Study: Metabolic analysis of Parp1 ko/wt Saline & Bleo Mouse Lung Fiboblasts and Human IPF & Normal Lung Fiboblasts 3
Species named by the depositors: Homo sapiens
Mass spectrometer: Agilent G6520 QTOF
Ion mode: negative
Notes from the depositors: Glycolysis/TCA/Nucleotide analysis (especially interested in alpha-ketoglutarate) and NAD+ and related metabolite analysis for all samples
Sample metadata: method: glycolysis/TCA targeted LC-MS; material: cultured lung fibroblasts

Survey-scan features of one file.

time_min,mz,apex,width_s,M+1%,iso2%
0.15,171.101,9.1e2,34,-,-
0.15,190.017,5.0e2,9,-,-
0.16,173.955,5.3e2,16,-,-
0.21,121.032,1.1e3,21,-,-
0.23,209.070,5.4e2,22,-,-
0.23,211.063,4.7e2,18,-,-
0.26,271.081,5.4e2,10,-,-
0.28,116.971,1.1e3,95,-,-
0.28,151.048,5.6e2,5,-,-
0.30,1009.002,4.9e2,12,-,-
0.31,715.971,9.3e2,30,-,-
0.31,481.967,4.7e2,10,-,-
0.33,305.018,8.4e2,38,-,-
0.33,118.966,5.6e2,7,-,-
0.33,1006.987,4.8e2,10,-,-
0.36,305.245,5.7e2,20,-,-
0.36,449.098,5.5e2,14,-,-
0.36,174.955,5.0e2,6,-,-
0.41,347.011,7.2e2,21,-,-
0.41,209.936,5.1e2,5,-,-
0.43,340.997,5.0e2,10,-,-
0.45,253.217,9.6e2,31,-,-
0.45,960.976,4.9e2,14,-,-
0.46,177.042,7.4e2,11,-,-
0.46,174.990,6.6e2,15,-,-
0.46,340.989,5.9e2,8,-,-
0.46,336.895,4.8e2,23,-,-
0.48,325.015,5.9e2,9,-,-
0.50,994.019,6.9e2,11,-,-
0.50,209.934,6.1e2,21,-,-
0.50,242.175,4.8e2,13,-,-
0.51,194.904,1.2e3,51,-,-
0.51,312.906,9.4e2,43,-,-
0.51,234.003,4.8e2,17,-,-
0.53,116.071,5.5e2,14,-,-
0.53,449.094,5.4e2,14,-,-
0.53,187.096,5.2e2,18,-,-
0.56,177.039,7.8e2,15,-,-
0.58,249.970,6.2e2,10,-,-
0.58,305.248,5.2e2,8,-,-
0.58,314.905,5.0e2,19,-,-
0.59,173.957,5.6e2,37,-,-
0.61,1022.049,4.8e2,25,-,-
0.63,303.230,5.4e2,9,-,-
0.64,151.049,7.9e2,14,-,-
0.64,347.006,7.1e2,9,-,-
0.64,299.004,6.5e2,12,-,-
0.66,248.039,1.2e3,9,-,-
0.66,138.019,5.6e2,14,-,-
0.66,225.080,5.6e2,17,-,-
0.68,209.066,6.4e2,15,-,-
0.68,274.053,6.1e2,17,-,-
0.68,234.922,5.0e2,19,-,-
0.68,1010.015,4.7e2,18,-,-
0.69,284.269,1.0e3,12,-,-
0.69,330.918,8.4e2,26,-,-
0.69,796.028,7.2e2,9,-,-
0.69,1036.058,7.1e2,15,-,-
0.69,136.935,6.5e2,18,-,-
0.69,481.965,6.5e2,22,-,-
0.69,962.994,5.5e2,45,-,-
0.69,984.990,4.9e2,18,-,-
0.71,150.934,7.1e2,43,-,-
0.71,257.923,5.7e2,13,-,-
0.73,199.171,7.3e2,18,-,-
0.73,250.039,7.2e2,11,-,-
0.73,130.086,6.2e2,12,-,-
0.73,288.911,5.2e2,6,-,-
0.74,235.183,9.2e2,18,-,-
0.74,347.011,5.7e2,7,-,-
0.76,183.004,8.3e2,30,-,-
0.76,449.100,6.7e2,21,-,-
0.76,298.999,6.5e2,11,-,-
0.76,209.072,6.5e2,11,-,-
0.76,1036.073,6.3e2,12,-,-
0.78,171.100,1.0e3,10,-,-
0.78,293.175,6.1e2,26,-,-
0.79,330.918,8.6e2,17,-,-
0.81,152.934,6.2e2,68,-,-
0.81,1015.992,5.1e2,11,-,-
0.81,985.003,4.7e2,5,-,-
0.83,151.052,5.4e2,13,-,-
0.84,286.104,7.1e2,19,-,-
0.84,1046.017,7.0e2,10,-,-
0.86,271.085,5.5e2,15,-,-
0.86,989.019,5.0e2,20,-,-
0.86,1022.056,4.8e2,34,-,-
0.86,959.221,4.7e2,11,-,-
0.88,325.013,6.9e2,15,-,-
0.88,265.146,5.6e2,18,-,-
0.88,118.968,4.9e2,14,-,-
0.88,617.117,4.8e2,6,-,-
0.89,1006.980,6.9e2,46,-,-
0.91,257.929,6.4e2,8,-,-
0.91,269.245,6.3e2,35,-,-
0.94,1010.021,5.8e2,23,-,-
0.96,984.989,5.8e2,25,-,-
0.96,271.153,5.5e2,7,-,-
0.96,242.176,4.8e2,22,-,-
0.98,253.215,9.2e2,6,-,-
0.98,262.062,5.8e2,68,-,-
0.98,481.961,4.9e2,11,-,-
1.01,263.051,9.7e2,14,-,-
1.01,423.090,5.6e2,23,-,-
1.03,757.971,5.7e2,9,-,-
1.03,1080.007,5.0e2,41,-,-
1.03,365.031,4.7e2,12,-,-
1.04,171.101,1.1e3,56,-,-
1.04,780.026,9.1e2,71,-,-
1.04,299.002,8.4e2,27,-,-
1.04,709.941,6.2e2,48,-,-
1.04,469.944,5.0e2,8,-,-
1.04,380.990,4.7e2,12,-,-
1.06,253.217,8.2e2,37,-,-
1.09,194.907,1.1e3,11,-,-
1.09,347.010,8.9e2,13,-,-
1.09,330.919,8.5e2,9,-,-
1.09,92.928,6.4e2,35,-,-
1.11,345.088,5.4e2,20,-,-
1.11,293.179,5.3e2,7,-,-
1.11,288.908,5.1e2,16,-,-
1.13,357.927,6.7e2,12,-,-
1.14,209.936,5.2e2,14,-,-
1.16,174.990,9.1e2,30,-,-
1.16,281.249,8.7e2,9,-,-
1.16,271.084,7.0e2,19,-,-
1.16,298.999,6.9e2,18,-,-
1.16,325.019,5.8e2,24,-,-
1.17,176.988,1.1e3,73,-,-
1.17,332.914,5.7e2,28,-,-
1.17,257.925,5.3e2,14,-,-
1.19,1008.006,1.1e3,46,-,-
1.19,235.180,1.0e3,96,-,-
1.21,151.052,6.1e2,19,-,-
1.24,305.243,5.1e2,10,-,-
1.24,187.095,5.0e2,12,-,-
1.26,194.905,1.1e3,31,-,-
1.26,593.976,6.0e2,60,-,-
1.26,142.019,5.4e2,16,-,-
1.27,113.021,6.3e2,49,-,-
1.27,293.176,5.7e2,28,-,-
1.27,316.062,5.1e2,23,-,-
1.29,728.989,1.2e3,7,-,-
1.29,897.020,9.5e2,57,-,-
1.29,262.058,6.1e2,9,-,-
1.29,249.974,6.0e2,63,-,-
1.31,1005.011,5.5e2,89,-,-
1.32,608.105,5.3e2,18,-,-
1.32,331.918,5.0e2,20,-,-
1.34,312.907,8.2e2,36,-,-
1.34,173.956,5.7e2,21,-,-
1.34,265.146,5.5e2,9,-,-
1.34,305.247,5.0e2,31,-,-
1.36,1008.007,1.1e3,31,-,-
1.36,116.074,5.2e2,32,-,-
1.41,174.957,4.7e2,9,-,-
1.42,281.246,1.2e3,15,-,-
1.42,884.005,8.0e2,64,-,-
1.44,311.168,5.1e2,40,-,-
1.46,263.051,1.1e3,42,-,-
1.46,1006.983,5.5e2,10,-,-
1.46,340.999,5.2e2,8,-,-
1.47,347.010,7.3e2,24,-,-
1.47,234.003,6.0e2,15,-,-
1.49,177.043,8.3e2,10,-,-
1.49,305.018,7.2e2,9,-,-
1.49,1034.990,6.4e2,63,-,-
1.54,193.055,1.2e3,7,-,-
1.54,417.070,7.0e2,10,-,-
1.54,481.962,7.0e2,35,-,-
1.54,962.998,6.0e2,20,-,-
1.56,796.020,1.0e3,73,-,-
1.56,780.034,7.7e2,10,-,-
1.56,181.006,4.9e2,7,-,-
1.57,1031.010,8.4e2,15,-,-
1.57,417.074,7.7e2,22,-,-
1.57,388.818,4.7e2,31,-,-
1.59,999.016,9.5e2,27,-,-
1.59,253.214,8.4e2,6,-,-
1.59,968.994,7.5e2,16,-,-
1.59,339.024,5.8e2,8,-,-
1.59,858.980,5.0e2,14,-,-
1.61,449.101,5.5e2,23,-,-
1.61,989.014,5.3e2,11,-,-
1.61,865.998,4.9e2,14,87,-
1.61,332.916,4.7e2,21,-,-
1.62,121.031,1.2e3,27,-,-
1.62,357.928,1.0e3,25,-,-
1.62,313.076,5.7e2,14,-,-
1.64,177.040,8.4e2,29,-,-
1.64,503.962,5.0e2,12,-,-
1.66,269.246,7.2e2,34,-,-
1.66,336.326,7.2e2,9,-,-
1.66,209.068,6.3e2,41,-,-
1.66,469.941,5.9e2,38,-,-
1.67,293.174,6.2e2,11,-,-
1.67,150.937,6.1e2,12,-,-
1.69,305.014,7.9e2,15,-,-
1.69,404.308,7.1e2,5,-,-
1.69,151.053,6.9e2,6,-,-
